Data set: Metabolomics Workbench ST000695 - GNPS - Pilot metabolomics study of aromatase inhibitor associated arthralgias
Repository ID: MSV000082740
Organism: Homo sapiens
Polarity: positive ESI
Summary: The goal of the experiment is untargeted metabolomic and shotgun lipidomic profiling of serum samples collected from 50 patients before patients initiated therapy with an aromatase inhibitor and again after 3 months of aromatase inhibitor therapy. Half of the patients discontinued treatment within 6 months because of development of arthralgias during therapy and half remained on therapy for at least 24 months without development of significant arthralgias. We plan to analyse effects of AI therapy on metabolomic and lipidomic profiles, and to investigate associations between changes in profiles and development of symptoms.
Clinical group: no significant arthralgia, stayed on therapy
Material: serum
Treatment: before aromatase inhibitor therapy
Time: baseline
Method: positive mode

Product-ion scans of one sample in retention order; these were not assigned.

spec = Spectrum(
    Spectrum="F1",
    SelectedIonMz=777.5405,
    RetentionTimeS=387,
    MZ=np.array([184.073,185.071,419.257,443.257,478.270,478.329,479.325,490.291,502.262,502.329,503.334,521.297,575.502,576.498,637.417,640.278,649.422,664.248,664.279,718.497,732.549,737.445,758.569,759.573,760.593,761.562,775.044,777.544]),
    intensity=np.array([6,1,1,1,1,9,1,1,1,12,1,1,5,1,1,1,5,1,1,1,1,6,21,5,1,1,1,100])
)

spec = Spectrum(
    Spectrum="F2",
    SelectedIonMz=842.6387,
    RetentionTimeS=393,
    MZ=np.array([184.074,784.584,842.637]),
    intensity=np.array([11,100,14])
)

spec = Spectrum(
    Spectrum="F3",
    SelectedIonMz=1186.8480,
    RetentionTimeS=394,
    MZ=np.array([184.074,746.569,747.511,747.576,748.494,758.524,758.565,759.568,760.567,772.580,780.550,781.565,782.572,784.582,785.593,790.573,796.588,797.588,804.554,806.567,807.572,808.585,809.595,830.561,830.614,831.568,832.577,1186.852]),
    intensity=np.array([19,29,5,11,5,4,56,20,5,5,41,23,18,96,46,4,7,4,4,67,34,90,27,33,5,14,4,100])
)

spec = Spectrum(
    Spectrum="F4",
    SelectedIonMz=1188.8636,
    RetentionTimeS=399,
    MZ=np.array([184.074,753.621,758.567,759.567,760.567,766.560,766.584,767.589,768.591,772.587,773.593,780.555,784.584,785.587,785.653,786.597,787.588,792.595,793.589,806.562,807.573,808.584,809.586,810.596,811.595,830.555,830.595,834.617]),
    intensity=np.array([13,2,14,8,5,4,4,4,3,4,5,3,100,63,2,9,2,5,3,15,5,60,33,15,4,2,3,4])
)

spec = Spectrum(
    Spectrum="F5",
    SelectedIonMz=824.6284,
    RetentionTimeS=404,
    MZ=np.array([184.073,766.573]),
    intensity=np.array([15,100])
)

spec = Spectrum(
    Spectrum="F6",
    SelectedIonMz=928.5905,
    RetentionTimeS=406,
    MZ=np.array([184.073,734.568,782.557,928.597]),
    intensity=np.array([10,100,2,31])
)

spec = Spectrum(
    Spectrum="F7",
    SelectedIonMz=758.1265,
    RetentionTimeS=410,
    MZ=np.array([125.000,184.073]),
    intensity=np.array([2,100])
)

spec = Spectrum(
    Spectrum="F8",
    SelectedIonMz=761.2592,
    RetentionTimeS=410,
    MZ=np.array([86.098,125.000,184.073,185.076,759.139]),
    intensity=np.array([3,5,100,25,7])
)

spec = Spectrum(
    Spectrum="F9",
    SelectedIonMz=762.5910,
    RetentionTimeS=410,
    MZ=np.array([124.999,184.073,185.076,186.078,760.145,762.588]),
    intensity=np.array([1,31,12,5,2,100])
)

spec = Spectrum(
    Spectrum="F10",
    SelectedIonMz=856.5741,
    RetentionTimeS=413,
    MZ=np.array([651.537,673.513,797.509,798.602,853.842,856.583]),
    intensity=np.array([1,15,17,3,1,100])
)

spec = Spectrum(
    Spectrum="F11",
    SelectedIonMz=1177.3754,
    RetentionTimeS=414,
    MZ=np.array([184.073,760.584,761.587,782.565,783.561,786.605,808.581,834.599,835.605,1177.362]),
    intensity=np.array([8,100,12,4,2,2,2,52,6,11])
)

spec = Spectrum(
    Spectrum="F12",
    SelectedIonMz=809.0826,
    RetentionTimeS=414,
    MZ=np.array([124.999,146.981,184.073,185.077,599.509,603.528,625.517,626.519,673.512,674.521,723.484,723.509,749.504,750.512,760.584,761.584,762.593,782.570,783.573,784.573,788.596,797.504,798.520,806.994,809.079]),
    intensity=np.array([3,4,100,4,6,6,17,4,6,3,3,2,15,12,37,26,4,34,29,3,2,6,7,3,17])
)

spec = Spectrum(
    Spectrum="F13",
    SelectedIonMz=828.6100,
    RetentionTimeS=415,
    MZ=np.array([184.073,769.493,770.600,828.610]),
    intensity=np.array([15,1,22,100])
)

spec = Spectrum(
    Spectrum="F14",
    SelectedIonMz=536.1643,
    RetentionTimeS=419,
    MZ=np.array([73.050,147.065,149.048,209.017,221.082,223.065,265.019,281.051,299.063,326.970,341.022,344.966,415.037,503.107,519.141,536.167]),
    intensity=np.array([3,8,3,3,7,4,8,87,14,9,11,2,21,36,21,100])
)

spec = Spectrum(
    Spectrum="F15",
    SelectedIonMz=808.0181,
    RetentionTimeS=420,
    MZ=np.array([184.073,185.077,603.534,625.515,749.511,786.599,787.603,788.604]),
    intensity=np.array([57,4,4,7,10,97,100,29])
)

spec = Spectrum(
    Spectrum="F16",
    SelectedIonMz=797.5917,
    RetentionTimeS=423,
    MZ=np.array([184.073,185.077,603.535,625.515,749.506,786.599,787.605,788.605,789.611]),
    intensity=np.array([28,2,3,10,13,100,8,7,5])
)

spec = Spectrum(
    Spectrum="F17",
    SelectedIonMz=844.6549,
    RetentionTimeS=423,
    MZ=np.array([184.074,786.598,844.653]),
    intensity=np.array([11,100,14])
)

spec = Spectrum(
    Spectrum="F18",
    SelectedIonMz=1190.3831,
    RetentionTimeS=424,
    MZ=np.array([184.073,625.526,749.511,760.584,774.601,786.600,787.606,808.579,809.584,810.577,1190.386]),
    intensity=np.array([7,2,7,2,6,99,15,100,13,2,39])
)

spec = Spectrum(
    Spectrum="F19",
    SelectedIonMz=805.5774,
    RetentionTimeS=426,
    MZ=np.array([184.072,185.073,386.293,502.254,502.329,504.319,504.348,506.359,603.536,604.537,622.482,622.553,663.436,663.936,745.468,746.504,746.545,747.620,760.583,760.604,765.475,765.509,786.597,787.608,802.607,805.574]),
    intensity=np.array([5,1,1,1,8,1,1,5,3,1,1,1,4,1,1,1,2,1,2,1,3,1,16,2,1,100])
)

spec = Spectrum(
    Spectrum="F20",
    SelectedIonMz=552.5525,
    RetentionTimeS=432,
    MZ=np.array([252.269,264.269,270.279,282.280,504.513,516.513,534.524]),
    intensity=np.array([10,96,2,15,4,15,100])
)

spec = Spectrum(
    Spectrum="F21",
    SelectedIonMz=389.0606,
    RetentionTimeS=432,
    MZ=np.array([116.969,134.978,152.989,195.036,371.057]),
    intensity=np.array([28,4,2,100,17])
)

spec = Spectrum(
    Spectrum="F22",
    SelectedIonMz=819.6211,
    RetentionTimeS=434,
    MZ=np.array([184.073,185.076,551.328,636.564,760.552,760.600,761.589,761.665,812.622,819.611]),
    intensity=np.array([11,2,1,2,4,1,15,1,1,100])
)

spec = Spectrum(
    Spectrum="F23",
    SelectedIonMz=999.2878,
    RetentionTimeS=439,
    MZ=np.array([184.066,281.053,298.089,341.017,342.025,355.066,355.093,356.073,371.099,372.096,372.118,415.039,429.087,430.090,445.116,446.115,446.141,503.111,504.110,504.140,762.593,763.585,784.588,823.570,964.214,964.251,964.283,999.290]),
    intensity=np.array([2,5,3,6,3,12,2,9,14,7,4,2,9,12,11,4,2,3,4,2,7,2,4,2,6,10,3,100])
)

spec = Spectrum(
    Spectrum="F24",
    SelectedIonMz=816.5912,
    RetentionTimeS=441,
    MZ=np.array([184.074,186.079,757.518,758.568,816.600]),
    intensity=np.array([10,2,10,51,100])
)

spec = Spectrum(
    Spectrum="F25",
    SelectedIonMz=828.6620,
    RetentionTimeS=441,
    MZ=np.array([184.073,770.603,828.655]),
    intensity=np.array([12,100,25])
)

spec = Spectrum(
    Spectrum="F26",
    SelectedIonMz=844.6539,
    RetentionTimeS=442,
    MZ=np.array([184.073,786.601]),
    intensity=np.array([13,100])
)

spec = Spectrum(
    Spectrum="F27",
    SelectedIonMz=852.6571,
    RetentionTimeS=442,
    MZ=np.array([184.074,792.514,794.607,852.647]),
    intensity=np.array([12,3,100,29])
)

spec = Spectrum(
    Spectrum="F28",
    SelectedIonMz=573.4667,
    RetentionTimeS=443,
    MZ=np.array([59.063,299.218,384.314,573.473]),
    intensity=np.array([11,4,7,100])
)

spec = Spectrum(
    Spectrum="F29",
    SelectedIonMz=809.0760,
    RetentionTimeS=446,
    MZ=np.array([86.096,124.999,146.978,184.073,185.079,605.556,606.548,624.575,625.523,625.560,625.583,626.524,626.560,626.586,650.583,748.560,748.586,749.482,749.514,749.567,749.598,750.516,750.586,762.605,784.553,788.608,789.617,789.630]),
    intensity=np.array([4,5,8,91,7,4,6,15,19,10,32,8,8,7,10,34,11,9,22,82,4,32,17,4,35,100,13,23])
)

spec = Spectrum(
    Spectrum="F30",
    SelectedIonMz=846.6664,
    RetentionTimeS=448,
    MZ=np.array([184.074,788.616,846.667]),
    intensity=np.array([10,100,19])
)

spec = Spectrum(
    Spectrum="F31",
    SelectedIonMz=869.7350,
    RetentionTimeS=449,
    MZ=np.array([184.073,811.668,869.722]),
    intensity=np.array([14,100,12])
)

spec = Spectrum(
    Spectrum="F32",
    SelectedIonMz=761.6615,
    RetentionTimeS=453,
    MZ=np.array([184.074,185.076,186.078,195.036,759.135]),
    intensity=np.array([100,12,2,4,2])
)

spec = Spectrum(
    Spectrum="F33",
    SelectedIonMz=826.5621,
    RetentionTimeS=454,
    MZ=np.array([162.954,184.073,185.078,605.558,643.504,767.500,767.595,768.599,768.631,826.572]),
    intensity=np.array([1,10,1,1,1,13,1,1,1,100])
)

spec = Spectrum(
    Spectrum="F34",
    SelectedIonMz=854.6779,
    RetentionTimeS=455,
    MZ=np.array([184.073,671.609,794.593,795.525,795.606,796.620,810.564,854.672]),
    intensity=np.array([9,4,3,4,9,100,3,70])
)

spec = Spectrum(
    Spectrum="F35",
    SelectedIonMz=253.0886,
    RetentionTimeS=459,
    MZ=np.array([59.063,88.937,116.968,134.979,195.036,253.089]),
    intensity=np.array([41,2,59,5,100,11])
)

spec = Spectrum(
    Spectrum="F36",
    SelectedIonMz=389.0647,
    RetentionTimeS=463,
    MZ=np.array([116.968,134.979,152.989,195.035,371.054,389.063]),
    intensity=np.array([28,4,2,100,20,6])
)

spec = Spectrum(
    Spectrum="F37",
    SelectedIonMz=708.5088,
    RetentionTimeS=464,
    MZ=np.array([439.212,495.264,551.328,607.391,651.213,662.785,663.453,667.229,708.511]),
    intensity=np.array([3,18,22,37,3,2,82,16,100])
)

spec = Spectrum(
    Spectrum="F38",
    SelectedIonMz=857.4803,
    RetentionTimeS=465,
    MZ=np.array([116.968,184.074,195.035,799.666,857.483]),
    intensity=np.array([3,11,57,44,100])
)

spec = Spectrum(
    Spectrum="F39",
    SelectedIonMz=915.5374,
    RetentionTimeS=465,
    MZ=np.array([59.062,195.035,253.089,721.507,855.589,857.466,857.636,915.529]),
    intensity=np.array([4,10,30,100,2,3,3,3])
)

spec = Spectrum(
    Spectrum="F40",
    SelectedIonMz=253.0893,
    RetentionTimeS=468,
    MZ=np.array([59.062,114.953,116.968,134.979,195.036,253.089]),
    intensity=np.array([42,2,68,5,100,13])
)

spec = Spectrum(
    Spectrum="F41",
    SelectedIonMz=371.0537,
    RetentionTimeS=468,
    MZ=np.array([59.062,116.969,134.977,152.987,184.854,190.904,193.857,195.036,268.259,268.953,270.965,293.978,310.972,311.004,311.015,329.009,329.024,371.055]),
    intensity=np.array([10,47,3,5,14,3,4,86,6,14,6,3,3,25,3,18,8,100])
)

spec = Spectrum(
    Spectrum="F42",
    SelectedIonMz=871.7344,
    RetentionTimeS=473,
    MZ=np.array([184.073,813.684,871.735]),
    intensity=np.array([15,100,11])
)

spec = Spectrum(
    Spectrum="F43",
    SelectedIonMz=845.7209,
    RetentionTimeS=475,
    MZ=np.array([184.073,787.667,845.721]),
    intensity=np.array([18,100,13])
)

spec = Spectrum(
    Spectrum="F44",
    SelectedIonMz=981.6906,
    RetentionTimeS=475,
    MZ=np.array([184.073,787.667,981.697]),
    intensity=np.array([15,100,22])
)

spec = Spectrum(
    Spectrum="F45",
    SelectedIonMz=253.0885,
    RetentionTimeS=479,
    MZ=np.array([59.063,88.936,116.968,134.979,195.036,253.089]),
    intensity=np.array([42,2,61,4,100,10])
)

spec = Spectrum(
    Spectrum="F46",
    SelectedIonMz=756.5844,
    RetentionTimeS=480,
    MZ=np.array([184.068,184.089,322.339,337.258,337.280,365.304,392.298,392.310,420.323,465.328,551.516,615.559,615.578,756.580]),
    intensity=np.array([6,2,4,3,16,2,1,2,22,1,1,2,5,100])
)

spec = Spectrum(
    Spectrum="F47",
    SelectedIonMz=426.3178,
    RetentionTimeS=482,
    MZ=np.array([59.063,86.095,87.043,100.116,101.060,159.101,162.948,180.961,184.073,195.044,203.127,217.144,222.021,233.172,240.028,262.254,264.270,275.190,288.927,409.241,409.279,409.326,409.363,409.401,409.412,417.314,417.814,426.319]),
    intensity=np.array([2,1,1,1,10,2,7,1,1,1,1,2,1,1,1,4,2,1,1,3,24,2,2,1,1,14,1,100])
)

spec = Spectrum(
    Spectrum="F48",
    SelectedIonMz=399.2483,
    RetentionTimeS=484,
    MZ=np.array([59.062,59.067,59.077,93.069,101.097,143.011,149.131,159.116,173.096,175.110,199.071,205.123,217.017,256.972,274.976,279.034,296.293,299.159,338.965,339.043,339.195,340.948,356.965,364.238,381.311,382.244,382.277,399.249]),
    intensity=np.array([9,1,1,1,6,2,3,2,4,2,17,4,10,15,3,2,5,21,46,7,2,3,1,5,37,13,1,100])
)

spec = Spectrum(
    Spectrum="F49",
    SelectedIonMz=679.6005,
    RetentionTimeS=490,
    MZ=np.array([59.063,485.387,581.541,603.591,620.989,621.593,661.615,679.601]),
    intensity=np.array([31,1,2,2,1,1,1,100])
)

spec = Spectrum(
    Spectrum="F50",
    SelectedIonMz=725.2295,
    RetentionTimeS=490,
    MZ=np.array([59.063,324.914,426.330,426.995,427.012,427.024,445.009,445.027,452.363,578.529,603.024,603.057,621.034,621.058,643.519,725.221]),
    intensity=np.array([17,1,2,2,9,2,4,1,1,1,15,4,27,4,7,100])
)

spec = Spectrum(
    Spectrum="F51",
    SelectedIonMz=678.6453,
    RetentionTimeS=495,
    MZ=np.array([59.063,266.246,341.248,381.317,484.388,579.601,580.512,580.534,581.466,643.465,643.659,660.619,661.434,661.456,678.645]),
    intensity=np.array([8,1,1,3,2,3,12,14,5,4,9,11,1,10,100])
)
